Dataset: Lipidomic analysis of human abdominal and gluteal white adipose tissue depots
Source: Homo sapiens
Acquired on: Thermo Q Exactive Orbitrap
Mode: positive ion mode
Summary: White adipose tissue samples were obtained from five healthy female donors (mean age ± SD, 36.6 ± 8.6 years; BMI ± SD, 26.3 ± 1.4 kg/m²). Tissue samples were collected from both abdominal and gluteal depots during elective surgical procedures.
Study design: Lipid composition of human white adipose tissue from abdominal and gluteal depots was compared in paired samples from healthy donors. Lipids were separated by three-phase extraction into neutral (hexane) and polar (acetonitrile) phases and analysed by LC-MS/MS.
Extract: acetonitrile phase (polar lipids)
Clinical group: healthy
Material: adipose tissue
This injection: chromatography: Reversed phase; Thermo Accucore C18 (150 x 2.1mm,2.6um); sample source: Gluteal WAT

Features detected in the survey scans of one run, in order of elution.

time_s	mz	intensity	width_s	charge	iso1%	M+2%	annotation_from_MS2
588	820.5254	1.8e6	13	1	43	-
588	740.0464	1.6e6	13	1	38	-
588	770.5106	1.6e6	16	1	40	-
588	765.0546	1.3e6	13	1	65	-
588	779.5432	1.3e6	13	2	83	-
588	726.0587	9.3e5	8	-	-	-
588	792.5507	8.5e5	32	2	101	-
588	729.5673	8.2e5	27	-	-	-
588	737.6408	7.7e5	13	-	-	-
588	805.0532	7.3e5	11	-	-	-
590	834.6012	1.9e6	24	1	55	-	PC 40:6, C48H84NO8P [M+H]+
590	748.5281	1.6e6	16	1	41	18	C43H75NO7P+
590	794.5465	9.7e5	13	-	-	-
590	703.6266	8.4e5	11	1	40	-
590	744.4952	7.8e5	16	1	27	-
590	732.6084	7.0e5	11	-	-	-
593	722.5127	3.5e6	13	1	46	-	C41H73NO7P+
593	385.3469	9.1e5	13	-	-	-
596	816.5911	1.2e6	13	1	55	-
598	784.5847	1.4e8	16	1	47	13
598	806.5665	1.9e7	19	1	47	-
598	729.5922	6.3e6	16	1	46	11	SM 36:2;O2, C41H81N2O6P [M+H]+
598	874.5545	2.3e6	19	1	48	14
598	728.5612	1.7e6	16	-	-	-	C41H78NO7P [M+H]+
598	536.5043	1.1e6	11	1	45	-
598	751.5731	1.1e6	16	1	44	-	C41H81N2O6P [M+Na]+
598	754.5742	9.7e5	16	1	59	-
598	558.4869	9.5e5	11	1	38	-
601	790.5750	5.2e6	16	1	48	-	PC O-38:7, C46H80NO7P [M+H]+
601	793.5524	2.8e6	27	2	94	-
601	753.0551	9.8e5	13	2	81	-
601	784.5093	8.7e5	11	1	54	-
601	768.0461	8.6e5	24	-	-	-
601	784.6608	8.3e5	40	1	51	-
601	710.5141	7.7e5	11	-	-	-
601	812.5552	6.8e5	13	1	58	-
604	758.5707	5.3e8	16	1	47	12	C42H81NO8P+
604	780.5515	7.5e7	16	1	47	-	C42H80NNaO8P+
604	848.5390	8.1e6	16	1	48	12
604	814.5591	7.3e6	14	1	51	14
604	781.0528	6.2e6	11	1	23	23
604	766.5378	4.8e6	16	1	63	-	C43H77NO8P+
604	796.5250	4.5e6	16	1	52	19
604	769.5607	2.3e6	13	2	106	-
604	865.5295	1.9e6	19	1	42	14
604	838.5094	1.0e6	16	1	61	34
604	838.5580	9.9e5	11	1	39	-
604	916.5278	9.3e5	19	1	62	25
604	1159.8363	7.1e5	11	-	-	-
606	740.5244	1.1e7	11	1	44	-	C41H75NO8P+
606	690.5079	1.5e6	11	1	40	-
606	762.5052	1.2e6	8	1	46	-
606	836.5419	1.1e6	16	1	59	-
606	698.5114	7.8e5	14	1	35	-	C39H73NO7P+
609	717.5914	1.9e6	16	1	40	14	SM 35:1;O2, C40H81N2O6P [M+H]+
617	774.5439	1.6e6	14	1	47	-
617	730.5749	7.0e5	19	1	56	-
620	810.6001	1.3e7	22	1	52	14	PC 38:4, C46H84NO8P [M+H]+
620	716.5241	7.5e6	16	1	42	11	C39H74NO8P [M+H]+
620	748.5292	5.5e6	14	1	46	-
620	832.5829	1.9e6	19	1	46	-	C46H84NO8P [M+Na]+
620	738.5062	9.3e5	14	1	42	-
620	770.5111	7.4e5	14	1	50	-
623	792.5900	3.2e7	19	1	52	-	C46H83NO7P+
623	814.5720	5.0e6	16	1	51	-
623	843.5831	2.6e6	16	1	53	13
623	791.0805	9.2e5	11	-	-	-
623	509.5047	6.6e5	13	1	46	-
625	753.6149	1.5e8	16	1	45	11
625	766.5749	1.1e8	16	1	50	-	PC O-36:5, C44H80NO7P [M+H]+
625	775.5954	2.1e7	16	1	44	11
625	788.5564	1.7e7	16	1	47	-
625	752.6088	9.9e6	16	-	-	-
625	705.5915	8.4e6	19	1	46	11
625	727.5730	1.6e6	16	1	44	-	C39H81N2O6P [M+Na]+
625	818.6049	1.5e6	32	1	55	-
625	856.5436	9.8e5	16	1	58	-
625	804.5286	7.6e5	11	1	43	-
628	716.5599	2.1e7	16	1	44	-	PC O-32:2, C40H78NO7P [M+H]+
628	746.5712	1.7e7	16	1	46	12
628	772.5854	1.2e7	16	1	47	22	C43H82NO8P [M+H]+
628	690.5443	8.4e6	16	1	40	-	C38H77NO7P+
628	738.5424	3.2e6	16	1	41	-
628	840.5753	1.9e6	16	1	53	22
628	794.5670	1.4e6	35	1	52	-	C43H82NNaO8P+
628	712.5266	1.3e6	19	1	41	-	C38H76NNaO7P+
631	720.5550	9.7e6	16	1	43	10	C39H79NO8P+
631	742.5413	5.5e6	40	1	41	-	C39H78NNaO8P+
631	796.5839	2.9e6	13	1	58	-	C45H83NO8P+
631	768.5539	2.2e6	29	1	46	-
631	425.4108	1.7e6	11	1	30	-
634	717.5921	3.4e6	16	1	43	-	C40H81N2O6P [M+H]+
634	490.4264	1.8e6	13	1	39	-	alpha-TOCHOPHERYL ACETATE, C31H52O3 [M+NH4]+
634	436.3428	1.0e6	38	-	-	-
636	794.6055	2.5e7	19	1	54	-	PC O-38:5, C46H84NO7P [M+H]+
636	816.5879	3.9e6	19	1	48	-
639	820.6213	1.1e6	19	1	48	-
639	774.2538	1.0e6	13	1	77	70
642	768.5903	5.5e7	19	1	48	-	C44H82NO7P [M+H]+
642	772.5277	3.5e6	16	1	45	13
